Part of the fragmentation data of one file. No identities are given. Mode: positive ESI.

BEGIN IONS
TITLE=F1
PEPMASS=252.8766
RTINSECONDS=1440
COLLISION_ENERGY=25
64.9775 3
80.9478 6
89.0597 3
97.1304 3
115.9641 5
122.0579 4
136.9745 10
145.0170 3
160.9743 5
162.9899 14
163.0277 10
168.0007 18
177.0055 3
178.9846 4
181.0005 5
184.8890 74
185.0099 6
189.0435 7
195.0163 3
205.0009 22
207.0162 100
207.0539 7
210.9807 3
211.0250 8
211.9902 6
224.0913 3
229.0356 5
233.1678 3
END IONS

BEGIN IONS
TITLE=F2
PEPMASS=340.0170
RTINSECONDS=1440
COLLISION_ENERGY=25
64.0587 2
95.0858 4
99.9835 2
109.1013 4
171.1583 3
183.9007 3
255.0542 12
262.8189 3
273.0649 6
284.7961 3
288.8940 4
292.9644 4
296.0681 3
298.9904 13
299.0435 5
315.8945 3
317.0010 100
325.1478 4
335.0114 85
END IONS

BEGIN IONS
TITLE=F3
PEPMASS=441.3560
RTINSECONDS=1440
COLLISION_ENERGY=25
80.9480 3
90.9767 2
102.8663 1
107.9669 2
175.8321 2
178.2148 4
200.2104 2
263.0939 2
282.7211 2
323.0069 2
350.9270 2
358.7611 2
376.7714 4
377.7697 4
394.7832 2
427.0012 3
441.3558 100
END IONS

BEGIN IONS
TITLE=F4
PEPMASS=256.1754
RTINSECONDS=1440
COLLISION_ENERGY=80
55.0541 4
56.9649 100
57.9347 10
60.9577 5
67.0539 4
74.9310 29
84.9597 32
92.9479 15
102.9701 13
115.9638 8
122.9312 3
130.9328 32
133.8392 4
148.9435 19
168.8674 4
176.9377 6
178.9316 5
198.1278 6
227.0800 5
END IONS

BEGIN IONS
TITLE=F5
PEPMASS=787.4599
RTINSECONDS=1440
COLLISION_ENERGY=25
89.0579 2
133.0840 1
184.0719 7
311.2930 1
787.4593 100
END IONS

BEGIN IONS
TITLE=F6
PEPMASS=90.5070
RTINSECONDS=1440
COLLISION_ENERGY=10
56.9649 3
68.0076 1
77.0129 3
78.9991 4
79.0179 2
88.0043 100
END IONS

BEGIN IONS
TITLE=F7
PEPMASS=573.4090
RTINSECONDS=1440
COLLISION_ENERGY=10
53.9871 2
146.0122 2
151.1487 2
173.0783 7
229.2625 2
271.1901 2
298.0233 2
346.3063 2
367.3808 2
402.8991 2
409.2664 3
436.8828 2
472.2884 6
472.7911 3
480.8011 66
481.3033 25
496.8132 2
509.0753 2
520.2896 2
564.8954 3
573.4081 100
END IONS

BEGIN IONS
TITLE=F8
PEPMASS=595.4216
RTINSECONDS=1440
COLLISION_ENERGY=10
59.9056 1
89.0596 2
169.9391 2
173.0783 5
181.9623 1
294.7524 1
381.8046 1
502.8145 66
503.3167 22
542.3558 2
572.6291 2
586.9094 3
595.4211 100
END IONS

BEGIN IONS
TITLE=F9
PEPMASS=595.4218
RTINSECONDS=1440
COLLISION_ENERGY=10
68.9128 1
85.9499 2
105.9200 3
133.0856 4
162.1453 3
173.0782 7
178.2297 4
242.1609 2
251.9353 3
265.8011 2
279.8445 2
370.7363 3
388.6910 2
408.0442 2
494.3019 4
502.0107 3
502.8145 51
503.3152 24
505.4697 3
524.5379 3
543.7961 3
556.8563 2
586.9091 4
595.4208 100
END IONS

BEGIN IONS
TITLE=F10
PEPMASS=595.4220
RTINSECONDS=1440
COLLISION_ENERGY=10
62.8973 2
144.0653 3
173.0783 7
232.0464 3
307.0976 3
403.3857 3
488.4026 3
494.3001 5
502.8145 62
503.3154 21
522.5354 3
551.6343 3
561.1918 3
591.8686 2
595.4212 100
END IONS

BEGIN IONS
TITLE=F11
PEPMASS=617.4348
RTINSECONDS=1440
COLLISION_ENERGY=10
70.9822 6
94.0961 5
133.0858 7
173.0786 9
178.2249 13
271.7617 3
290.8793 5
308.9407 5
342.6875 5
410.3485 5
413.8374 6
467.7932 5
478.0175 5
492.8326 3
516.3136 9
524.8274 87
525.3274 35
589.1695 5
617.4341 100
END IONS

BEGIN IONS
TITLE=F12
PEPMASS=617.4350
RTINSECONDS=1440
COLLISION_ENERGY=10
64.9368 6
82.0250 5
93.0344 3
153.0754 3
173.0783 6
210.8211 3
220.1866 7
337.7227 6
524.8275 45
525.3292 16
617.4340 100
END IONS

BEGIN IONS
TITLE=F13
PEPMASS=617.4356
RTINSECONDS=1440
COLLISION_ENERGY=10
67.1002 2
86.0791 3
172.8497 2
173.0781 6
210.9137 2
245.8342 4
256.2424 4
267.1413 3
300.8911 2
468.5526 3
470.5485 4
524.8279 41
525.3303 17
617.4342 100
END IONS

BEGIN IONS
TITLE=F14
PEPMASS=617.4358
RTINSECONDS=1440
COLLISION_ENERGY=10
86.0281 4
117.0222 2
150.1047 4
173.0785 9
174.8644 4
227.1303 3
243.9959 4
256.1183 3
270.8830 4
297.7067 3
306.3248 2
336.6709 4
369.2219 4
373.4533 4
407.6696 4
481.0226 4
503.0750 4
516.3138 6
524.8279 56
525.3300 18
530.4070 4
617.4349 100
END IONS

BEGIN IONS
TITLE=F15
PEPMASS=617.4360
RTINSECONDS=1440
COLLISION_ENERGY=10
68.8803 2
72.9893 2
86.9651 3
94.9849 2
104.9890 3
105.0060 3
123.1343 3
173.0783 4
185.8398 3
256.1594 3
298.8489 3
358.1292 3
379.7819 3
441.1931 3
458.4535 3
474.0852 2
479.6907 3
524.8274 48
525.3304 15
538.2443 3
617.4339 100
END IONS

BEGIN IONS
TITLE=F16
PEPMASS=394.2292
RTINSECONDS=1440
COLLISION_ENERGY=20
86.0583 7
89.0580 1
133.0843 1
227.1996 6
268.1536 2
377.2896 1
394.2294 100
END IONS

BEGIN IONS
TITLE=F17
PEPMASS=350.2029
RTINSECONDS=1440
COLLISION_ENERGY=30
57.0682 1
71.0839 2
85.0996 1
86.0585 1
90.9751 1
227.1033 1
240.1112 1
328.1898 2
328.6918 1
350.2031 100
END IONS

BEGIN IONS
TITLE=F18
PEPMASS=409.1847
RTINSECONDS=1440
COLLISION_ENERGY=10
80.9479 2
110.0780 1
117.8831 1
168.1864 1
189.9567 2
192.8556 2
266.0876 2
269.2715 2
278.8923 2
294.8333 1
311.3073 2
344.7953 2
360.0449 2
367.7902 2
368.8629 4
374.3542 2
385.8005 4
386.8009 3
409.1833 100
END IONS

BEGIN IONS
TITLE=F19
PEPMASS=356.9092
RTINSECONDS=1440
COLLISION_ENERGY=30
50.9244 5
68.8967 7
79.9161 8
80.9478 29
82.9448 17
90.9768 100
115.9639 24
158.9643 9
161.7975 10
164.0939 7
173.0781 10
200.9095 10
200.9820 12
204.9780 8
211.0243 12
220.9343 71
226.9978 52
228.9980 81
229.0351 11
229.9958 24
230.9933 70
262.9523 12
288.9677 9
306.9783 18
310.9009 18
319.1824 8
END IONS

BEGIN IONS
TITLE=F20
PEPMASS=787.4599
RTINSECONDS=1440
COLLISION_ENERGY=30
89.0583 1
184.0722 14
233.0684 1
277.0947 1
311.2935 1
787.4597 100
END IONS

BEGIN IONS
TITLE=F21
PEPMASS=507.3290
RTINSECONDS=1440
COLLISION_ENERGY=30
507.2786 6
507.3288 100
END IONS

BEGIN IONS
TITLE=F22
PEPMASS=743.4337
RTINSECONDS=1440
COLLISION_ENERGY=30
89.0584 1
184.0724 2
311.2933 1
743.4336 100
END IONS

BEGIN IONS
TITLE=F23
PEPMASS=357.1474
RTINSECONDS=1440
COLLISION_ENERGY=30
77.9540 3
80.9479 17
82.9447 8
90.9767 30
115.9642 14
116.9626 2
173.0783 3
184.0282 3
204.9775 4
208.9792 2
218.9946 3
220.9345 19
221.2024 3
226.9977 20
228.9983 32
229.9960 10
230.9931 26
231.2673 3
281.1949 3
288.9683 3
310.9003 5
313.0264 2
313.0458 3
357.1470 100
END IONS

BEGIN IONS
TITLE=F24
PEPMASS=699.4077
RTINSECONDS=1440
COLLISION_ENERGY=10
699.4076 100
END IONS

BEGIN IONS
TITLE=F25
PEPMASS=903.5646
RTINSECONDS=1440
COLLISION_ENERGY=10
903.5646 100
END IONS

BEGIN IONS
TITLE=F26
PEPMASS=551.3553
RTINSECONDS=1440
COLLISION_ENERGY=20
550.6288 1
551.3550 100
END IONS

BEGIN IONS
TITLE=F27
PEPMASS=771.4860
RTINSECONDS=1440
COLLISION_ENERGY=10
771.4859 100
END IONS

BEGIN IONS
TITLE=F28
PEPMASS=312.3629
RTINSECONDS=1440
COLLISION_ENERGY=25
248.9007 1
312.3628 100
END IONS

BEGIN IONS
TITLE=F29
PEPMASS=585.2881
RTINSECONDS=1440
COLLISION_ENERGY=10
342.3079 2
585.2882 100
END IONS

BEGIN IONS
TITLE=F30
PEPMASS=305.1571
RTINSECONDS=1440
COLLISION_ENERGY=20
305.1573 100
END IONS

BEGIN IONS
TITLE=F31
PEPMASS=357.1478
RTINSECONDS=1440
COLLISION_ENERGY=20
80.9479 4
82.9449 2
90.9769 5
115.9641 2
173.0779 1
220.9347 11
226.9978 7
228.9982 13
229.9965 1
230.9934 12
288.9222 5
289.9515 1
306.9787 1
310.8993 1
310.9507 2
315.9806 1
357.1472 100
END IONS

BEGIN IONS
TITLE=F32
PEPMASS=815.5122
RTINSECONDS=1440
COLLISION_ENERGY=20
89.0564 1
133.0826 1
184.0705 2
815.5119 100
END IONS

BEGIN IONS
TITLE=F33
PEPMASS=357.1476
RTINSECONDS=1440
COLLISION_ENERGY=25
80.9480 6
82.9448 3
90.9768 11
115.9640 6
173.0782 2
178.2275 3
202.0379 1
220.9347 14
226.9977 11
228.9982 16
229.9962 4
230.9935 16
288.9221 2
288.9689 3
310.9004 3
310.9509 1
357.1472 100
END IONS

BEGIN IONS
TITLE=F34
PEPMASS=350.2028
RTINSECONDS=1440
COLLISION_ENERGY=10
349.1836 3
349.2366 1
350.2031 100
END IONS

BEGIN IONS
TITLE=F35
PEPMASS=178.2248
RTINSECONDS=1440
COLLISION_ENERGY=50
51.9393 5
55.0535 3
55.9338 100
56.9642 6
67.0536 3
68.9421 19
71.9897 3
76.9273 3
79.0537 4
80.0490 7
86.9528 4
91.0538 11
92.9661 3
95.0487 5
96.8958 4
105.0695 4
109.9688 3
110.9766 5
114.9478 3
114.9712 9
119.0851 4
127.9795 3
132.9585 15
136.0546 4
138.0340 6
145.9902 3
150.0659 3
155.9745 4
END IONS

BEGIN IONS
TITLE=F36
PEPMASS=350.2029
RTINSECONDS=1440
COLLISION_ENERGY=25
86.0586 1
90.9752 1
328.1899 1
350.2032 100
END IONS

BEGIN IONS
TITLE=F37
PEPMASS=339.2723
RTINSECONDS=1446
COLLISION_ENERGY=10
126.0847 2
184.9856 2
214.0867 2
219.9447 2
253.8466 2
274.8650 9
275.1836 2
275.8431 2
275.8640 2
292.8743 2
297.8439 3
297.8805 8
297.9432 5
298.1311 2
298.7921 2
298.8596 4
298.8782 7
315.8282 3
315.8528 4
315.8910 2
316.1416 2
316.8011 2
316.8902 2
321.2609 3
339.2712 100
END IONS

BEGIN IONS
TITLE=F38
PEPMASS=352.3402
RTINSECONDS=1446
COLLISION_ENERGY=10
79.0603 1
80.0476 1
98.9553 1
105.0816 1
114.0662 1
150.9810 1
196.8832 1
204.9574 2
216.9227 2
250.8093 1
270.7375 1
284.8146 2
306.8905 1
326.0627 1
328.8282 4
328.8617 2
328.8870 3
328.9471 1
329.3239 12
329.8273 2
329.9232 5
335.2769 1
352.3399 100
END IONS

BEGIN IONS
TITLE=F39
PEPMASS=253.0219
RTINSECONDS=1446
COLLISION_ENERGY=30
57.0700 5
80.9478 10
82.9449 6
84.9597 5
109.1005 5
115.9638 5
118.8735 5
118.9639 7
134.9583 13
136.9743 32
148.9740 7
150.9897 8
155.9747 6
160.9742 23
162.9899 22
164.9850 7
168.0004 36
177.0053 7
178.2260 7
178.9849 20
181.0003 11
184.8890 65
195.0161 5
202.0007 7
205.0004 38
207.0161 100
210.9802 11
211.9904 5
END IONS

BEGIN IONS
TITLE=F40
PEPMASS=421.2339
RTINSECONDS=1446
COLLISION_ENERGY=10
59.0571 2
80.9480 2
94.1313 1
101.1073 1
108.9933 1
115.9750 2
219.8198 2
239.1488 2
264.9026 2
277.2473 2
282.9057 3
311.2255 1
380.7837 2
380.8147 2
397.8301 2
398.8307 3
421.2334 100
END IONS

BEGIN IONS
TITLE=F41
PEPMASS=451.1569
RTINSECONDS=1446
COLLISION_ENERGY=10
53.9342 3
72.0267 2
80.9479 4
84.0003 3
136.9899 4
229.2420 3
255.8075 4
270.0901 4
297.1040 4
298.2393 4
301.8760 6
303.9003 4
382.7466 6
386.1593 3
410.1311 15
427.7191 14
428.1406 87
428.1766 5
446.1517 38
451.1567 100
END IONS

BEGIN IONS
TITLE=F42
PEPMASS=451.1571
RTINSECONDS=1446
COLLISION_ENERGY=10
112.0005 4
129.9533 4
131.8471 5
156.8826 4
287.2368 5
302.8125 5
367.0113 4
383.2682 5
405.9008 5
409.8231 5
410.1305 13
427.7192 8
428.1411 77
428.7182 8
446.1514 36
446.1863 6
451.1564 100
END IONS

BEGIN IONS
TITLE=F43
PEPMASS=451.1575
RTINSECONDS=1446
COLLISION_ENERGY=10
56.9558 3
73.1033 2
77.0317 3
80.9480 4
98.9083 3
158.1576 2
172.0475 2
173.1310 3
237.2645 4
264.2403 3
300.8596 3
301.8761 4
340.3066 3
374.9918 3
382.8351 4
384.4520 3
386.8050 5
396.1779 3
410.1300 15
427.7197 8
428.1411 82
428.1765 4
438.8629 3
446.1516 36
446.1878 4
451.1570 100
END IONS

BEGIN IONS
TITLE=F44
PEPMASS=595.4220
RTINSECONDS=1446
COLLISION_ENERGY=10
89.0596 4
133.0858 6
158.9419 3
173.0782 9
265.8087 2
268.0673 3
299.0481 3
313.9464 3
380.4131 3
431.8663 2
431.9448 3
494.3016 10
502.8143 100
503.3159 36
508.1459 3
595.4214 78
END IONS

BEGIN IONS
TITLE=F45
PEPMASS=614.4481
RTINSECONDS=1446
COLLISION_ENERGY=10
67.9193 8
70.0848 4
75.0936 5
88.9891 6
110.0069 6
160.9115 7
173.0782 10
178.2267 16
184.2178 6
189.1031 6
193.1545 7
202.1269 7
210.0185 7
227.2002 27
368.0280 5
415.2532 12
482.8552 6
513.4775 7
532.4839 4
597.4208 23
602.6077 6
614.4441 100
END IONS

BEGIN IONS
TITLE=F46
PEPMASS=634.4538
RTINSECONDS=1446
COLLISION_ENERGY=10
58.9252 2
63.9095 3
64.0545 2
80.0150 2
133.0859 4
151.1675 2
168.1712 3
190.1061 2
209.2589 3
211.9514 3
236.7944 3
269.0435 3
273.1897 3
282.0928 3
310.0947 3
330.8665 3
397.3332 3
415.9538 3
463.4659 3
473.9126 3
482.8409 3
486.8678 3
589.4886 3
615.9257 3
617.4253 21
634.4537 100
END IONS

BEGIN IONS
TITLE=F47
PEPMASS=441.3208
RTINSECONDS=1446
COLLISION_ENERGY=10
71.0843 1
89.0585 4
121.0637 1
133.0848 11
165.0900 4
177.1112 3
209.1164 4
221.1376 1
227.1270 2
271.1535 1
291.2313 5
315.1797 97
316.1831 10
335.2576 3
441.3209 100
END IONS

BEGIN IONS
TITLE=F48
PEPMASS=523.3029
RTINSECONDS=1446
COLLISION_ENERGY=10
522.3497 2
522.4599 1
522.5239 1
522.5969 3
523.3033 100
523.4718 1
523.6000 1
END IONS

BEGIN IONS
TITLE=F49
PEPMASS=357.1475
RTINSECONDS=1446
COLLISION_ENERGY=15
75.0030 1
80.9479 1
82.9451 1
115.9641 2
168.9200 1
178.2283 1
189.0546 1
220.9349 2
239.1500 1
269.0595 1
271.2525 1
275.2003 1
287.8868 1
288.9218 3
301.7984 1
310.9007 1
315.8148 2
315.8419 1
316.8130 1
321.1227 1
333.8258 4
333.8518 2
333.8739 1
333.9189 1
334.8239 3
339.2717 2
357.1477 100
END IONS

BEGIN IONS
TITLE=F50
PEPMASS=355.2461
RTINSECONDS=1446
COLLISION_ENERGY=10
228.9981 2
308.9002 1
313.9048 1
331.9162 3
332.9168 1
355.2457 100
END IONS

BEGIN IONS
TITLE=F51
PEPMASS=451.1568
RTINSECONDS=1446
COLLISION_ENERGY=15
80.9479 6
101.1170 2
202.0871 3
208.8465 3
212.8174 3
243.1258 3
261.0937 3
325.1145 3
335.9578 3
385.7803 3
410.1309 10
427.7203 9
428.1408 100
428.1759 4
428.7171 6
429.1389 3
433.8300 3
446.1520 40
446.1887 5
451.1563 31
END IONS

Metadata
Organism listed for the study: Homo sapiens
Study: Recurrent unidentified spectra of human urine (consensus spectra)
